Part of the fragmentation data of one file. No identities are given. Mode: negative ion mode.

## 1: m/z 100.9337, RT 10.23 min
100.9337	100
98.9392	5

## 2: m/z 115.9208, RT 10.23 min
115.9208	100
99.9257	4

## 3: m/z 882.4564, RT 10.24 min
152.9959	100
882.4540	62
813.3859	40

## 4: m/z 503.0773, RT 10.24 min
503.0773	100

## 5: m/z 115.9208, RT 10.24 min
115.9208	100
113.9263	5

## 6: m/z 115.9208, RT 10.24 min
115.9209	100
99.9258	3

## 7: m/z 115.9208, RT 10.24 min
115.9209	100
99.9258	4

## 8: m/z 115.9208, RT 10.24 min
115.9208	100
99.9257	5

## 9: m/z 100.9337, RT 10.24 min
100.9336	100
73.0295	12

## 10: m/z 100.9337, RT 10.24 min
100.9337	100
73.0295	64
71.0139	26
59.0138	25

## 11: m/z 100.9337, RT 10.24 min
73.0295	100
71.0139	47
100.9338	44
59.0139	42

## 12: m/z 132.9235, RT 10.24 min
115.9208	100
132.9235	66
100.9336	7

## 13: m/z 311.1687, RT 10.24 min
311.1689	100
183.0122	48

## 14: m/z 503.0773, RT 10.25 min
503.0769	100

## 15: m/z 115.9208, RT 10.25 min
115.9208	100
99.9257	3

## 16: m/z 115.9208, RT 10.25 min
115.9209	100
99.9258	4

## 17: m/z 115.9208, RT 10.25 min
115.9208	100
99.9259	4

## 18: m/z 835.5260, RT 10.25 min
835.5261	100
800.5884	4

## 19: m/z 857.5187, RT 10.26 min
857.5187	100

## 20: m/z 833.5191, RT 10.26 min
833.5192	100

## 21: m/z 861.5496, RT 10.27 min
861.5496	100

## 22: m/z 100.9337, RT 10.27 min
100.9336	100
73.0295	87
71.0139	39
59.0139	37

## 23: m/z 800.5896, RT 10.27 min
800.5897	100

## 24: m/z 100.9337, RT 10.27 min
100.9336	100
73.0295	61
59.0139	26
71.0139	17
57.9935	14

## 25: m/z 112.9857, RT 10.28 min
44.9982	100
41.9986	23
85.0295	15
57.0346	6

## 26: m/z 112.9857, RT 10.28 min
44.9983	100
112.9860	17
41.9986	10
85.0295	4

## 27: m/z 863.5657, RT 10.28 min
863.5659	100

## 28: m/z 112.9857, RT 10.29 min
44.9982	100
85.0295	24
112.9857	16
41.9985	11
57.0346	5

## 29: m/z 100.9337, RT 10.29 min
100.9336	100
73.0295	71
59.0139	47
71.0139	24
57.9935	19
55.0190	19

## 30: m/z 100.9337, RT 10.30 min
73.0296	100
59.0139	68
100.9336	61
71.0139	55
55.0190	49

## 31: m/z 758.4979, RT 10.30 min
758.4979	100

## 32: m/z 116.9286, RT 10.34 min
116.9286	100

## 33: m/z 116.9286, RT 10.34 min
116.9287	100
99.9258	22
73.0295	13

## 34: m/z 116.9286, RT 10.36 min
116.9287	100
73.0295	4
99.9257	3
89.0244	3

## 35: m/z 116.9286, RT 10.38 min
116.9288	100
73.0295	5
89.0244	3
99.9258	3

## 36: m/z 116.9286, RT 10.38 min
116.9288	100
73.0295	7

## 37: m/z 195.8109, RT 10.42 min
160.8423	100
195.8111	51

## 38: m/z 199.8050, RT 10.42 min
162.8393	100
164.8363	94
199.8052	92

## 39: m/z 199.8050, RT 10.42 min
162.8391	100
164.8361	92
199.8050	82

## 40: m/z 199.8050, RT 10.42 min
162.8392	100
164.8361	92
199.8050	87

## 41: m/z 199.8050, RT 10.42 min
199.8052	100
162.8393	98
164.8363	87
61.9885	37

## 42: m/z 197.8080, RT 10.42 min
162.8392	100
197.8080	75
160.8421	37
80.9652	8
61.9884	6

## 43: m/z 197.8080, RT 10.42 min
162.8392	100
197.8080	70
160.8421	38
80.9652	10
61.9884	5

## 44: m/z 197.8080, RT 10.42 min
162.8391	100
197.8079	59
160.8420	37
80.9652	5

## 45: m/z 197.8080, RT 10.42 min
162.8391	100
197.8080	77
160.8421	36
80.9651	16
61.9884	15

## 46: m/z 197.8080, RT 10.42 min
162.8393	100
61.9885	69
197.8082	66
160.8423	37
80.9653	33

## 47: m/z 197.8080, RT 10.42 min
61.9884	100
162.8391	73
80.9652	52
197.8080	49
160.8421	26

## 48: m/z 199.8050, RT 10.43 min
199.8053	100
162.8393	29
164.8363	26

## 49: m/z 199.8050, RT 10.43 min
199.8050	100
162.8391	25
164.8361	23

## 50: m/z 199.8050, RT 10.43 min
199.8052	100
162.8393	28
164.8363	25

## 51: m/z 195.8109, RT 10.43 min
195.8111	100
160.8422	49

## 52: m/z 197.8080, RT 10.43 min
197.8082	100
162.8392	37
160.8421	14
80.9652	3

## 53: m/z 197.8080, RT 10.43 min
197.8081	100
162.8391	35
160.8422	13
80.9652	10
61.9885	5

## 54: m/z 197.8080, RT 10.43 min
197.8082	100
162.8392	35
160.8422	14
80.9652	9

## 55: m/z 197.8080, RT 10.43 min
197.8081	100
162.8392	34
61.9884	16
160.8421	13
80.9652	12

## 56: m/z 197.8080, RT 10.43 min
197.8081	100
61.9884	84
162.8391	41
80.9652	34

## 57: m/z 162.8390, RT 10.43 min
162.8392	100
59.0139	10

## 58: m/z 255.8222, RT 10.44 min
219.8455	100
202.0788	7

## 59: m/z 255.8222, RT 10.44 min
219.8455	100
202.0788	7

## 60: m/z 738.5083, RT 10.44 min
738.5083	100
